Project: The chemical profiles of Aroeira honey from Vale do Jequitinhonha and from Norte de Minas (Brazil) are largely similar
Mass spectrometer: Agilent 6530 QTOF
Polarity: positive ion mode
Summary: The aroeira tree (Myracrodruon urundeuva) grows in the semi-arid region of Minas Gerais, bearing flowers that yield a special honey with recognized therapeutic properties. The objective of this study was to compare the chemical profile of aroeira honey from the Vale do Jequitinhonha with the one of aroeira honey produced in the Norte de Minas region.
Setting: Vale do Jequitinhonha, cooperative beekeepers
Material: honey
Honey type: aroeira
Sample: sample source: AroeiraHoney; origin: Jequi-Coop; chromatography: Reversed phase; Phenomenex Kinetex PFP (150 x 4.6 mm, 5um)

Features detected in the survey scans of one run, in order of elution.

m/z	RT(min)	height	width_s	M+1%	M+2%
274.175	11.07	1.4e3	3	-	-
351.137	11.07	1.3e3	5	-	-
134.099	11.07	9.6e2	4	-	-
365.112	11.08	3.2e3	7	-	-
228.065	11.08	1.8e3	5	-	-
315.158	11.08	1.7e3	24	-	-
307.113	11.08	1.3e3	6	-	-
317.116	11.08	1.0e3	8	-	-
160.076	11.08	9.8e2	8	-	-
121.064	11.09	3.1e3	4	-	-
387.097	11.09	3.1e3	4	-	-
245.140	11.09	1.4e3	5	-	-
311.145	11.09	1.1e3	8	-	-
203.079	11.10	1.7e3	4	-	-
351.131	11.10	1.7e3	6	-	-
221.088	11.10	1.6e3	4	-	-
350.106	11.10	1.1e3	4	-	-
150.111	11.10	1.1e3	6	-	-
203.082	11.11	1.5e3	6	-	-
215.126	11.11	1.2e3	3	-	-
285.130	11.12	2.4e3	5	-	-
289.093	11.12	1.1e3	8	-	-
194.117	11.12	1.0e3	9	-	-
339.136	11.12	1.0e3	8	-	-
198.127	11.12	9.8e2	21	-	-
201.079	11.12	1.9e3	6	-	-
309.132	11.12	1.1e3	5	-	-
210.149	11.13	1.0e3	2	-	-
162.056	11.14	1.6e3	8	-	-
217.051	11.14	1.3e3	8	-	-
151.112	11.15	2.8e3	5	-	-
278.136	11.15	2.5e3	5	-	-
148.039	11.15	1.3e3	6	-	-
363.118	11.15	1.0e3	4	-	-
340.178	11.16	3.7e3	4	29	-
657.366	11.16	2.7e3	4	32	-
123.116	11.16	2.0e3	8	-	-
444.244	11.16	2.0e3	4	31	-
287.147	11.16	1.7e3	20	-	-
126.947	11.16	1.1e3	5	-	-
